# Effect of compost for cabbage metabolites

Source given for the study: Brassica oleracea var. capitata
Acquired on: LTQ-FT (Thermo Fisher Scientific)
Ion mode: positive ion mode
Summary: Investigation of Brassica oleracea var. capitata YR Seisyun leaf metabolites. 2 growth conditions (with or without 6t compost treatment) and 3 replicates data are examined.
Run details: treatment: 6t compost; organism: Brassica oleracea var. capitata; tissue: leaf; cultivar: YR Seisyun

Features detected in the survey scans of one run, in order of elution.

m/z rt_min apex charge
561.842 42.74 1.2e4 -
1118.764 42.74 1.1e4 -
253.086 42.77 1.9e4 -
117.589 42.77 1.5e4 -
540.927 42.77 8.7e3 -
376.022 42.80 1.2e4 -
1101.768 42.80 8.3e3 1
382.029 42.83 3.1e4 -
188.019 42.83 2.6e4 -
189.018 42.83 1.4e4 -
1134.743 42.83 7.8e3 -
1125.603 42.87 1.3e4 -
379.043 42.87 1.2e4 -
779.526 42.87 1.1e4 -
811.903 42.87 1.0e4 -
266.228 42.87 7.7e3 -
381.040 42.87 7.6e3 -
469.353 42.90 4.4e4 -
554.176 42.90 2.8e4 -
641.270 42.90 1.4e4 -
304.645 42.90 9.6e3 -
707.481 42.90 8.3e3 -
1139.577 42.93 9.7e3 -
117.591 42.93 6.9e3 -
382.029 42.97 2.9e4 -
522.355 42.97 2.3e4 -
253.086 42.97 1.3e4 -
381.035 43.00 4.2e4 -
1124.753 43.03 9.8e3 -
595.472 43.03 8.6e3 -
311.994 43.06 8.7e3 -
381.035 43.10 3.5e4 -
631.396 43.10 2.1e4 -
189.015 43.10 1.7e4 -
1146.751 43.10 1.0e4 -
609.236 43.10 1.0e4 -
1142.659 43.10 9.2e3 -
609.291 43.13 3.9e4 -
693.449 43.13 3.4e4 -
833.473 43.13 1.3e4 -
561.818 43.13 1.2e4 -
405.447 43.13 1.2e4 -
812.420 43.13 1.1e4 -
726.344 43.13 9.3e3 -
664.463 43.13 8.6e3 -
382.029 43.16 2.6e4 -
707.480 43.16 7.0e3 -
188.521 43.16 6.9e3 -
833.501 43.19 1.7e4 -
539.623 43.19 1.4e4 -
117.589 43.19 1.3e4 -
383.367 43.19 1.1e4 -
811.439 43.19 8.4e3 -
480.157 43.22 2.3e4 -
249.206 43.22 1.6e4 -
610.210 43.22 9.1e3 -
391.284 43.22 8.5e3 -
1102.634 43.22 8.1e3 -
493.116 43.26 1.6e4 -
189.015 43.26 1.5e4 -
345.282 43.26 1.4e4 -
555.174 43.26 1.2e4 -
657.266 43.26 8.9e3 -
189.018 43.29 1.5e4 -
835.525 43.29 1.3e4 -
629.381 43.32 1.3e4 -
834.407 43.32 9.7e3 -
540.621 43.32 8.1e3 3
309.997 43.36 2.0e4 -
405.196 43.36 1.3e4 -
377.046 43.36 1.0e4 -
708.434 43.36 8.3e3 -
933.634 43.42 2.3e4 -
304.646 43.42 9.0e3 -
810.453 43.42 8.3e3 -
308.000 43.45 2.7e4 -
851.548 43.45 1.9e4 -
710.474 43.45 1.1e4 -
712.490 43.45 7.8e3 -
117.590 43.48 1.2e4 -
341.250 43.52 7.8e3 -
551.351 43.55 3.9e4 -
591.498 43.55 2.5e4 -
1118.764 43.55 1.2e4 -
1104.705 43.55 1.2e4 -
610.306 43.55 8.6e3 -
694.452 43.58 1.6e4 -
269.814 43.58 1.3e4 -
697.480 43.58 1.1e4 -
389.111 43.58 8.9e3 -
327.271 43.61 2.1e4 -
834.503 43.61 1.5e4 -
726.390 43.61 1.2e4 -
541.281 43.65 4.4e4 -
850.544 43.65 2.8e4 -
308.000 43.65 2.3e4 -
309.997 43.65 1.9e4 -
1101.767 43.65 8.9e3 -
117.591 43.65 8.1e3 -
381.035 43.68 3.7e4 -
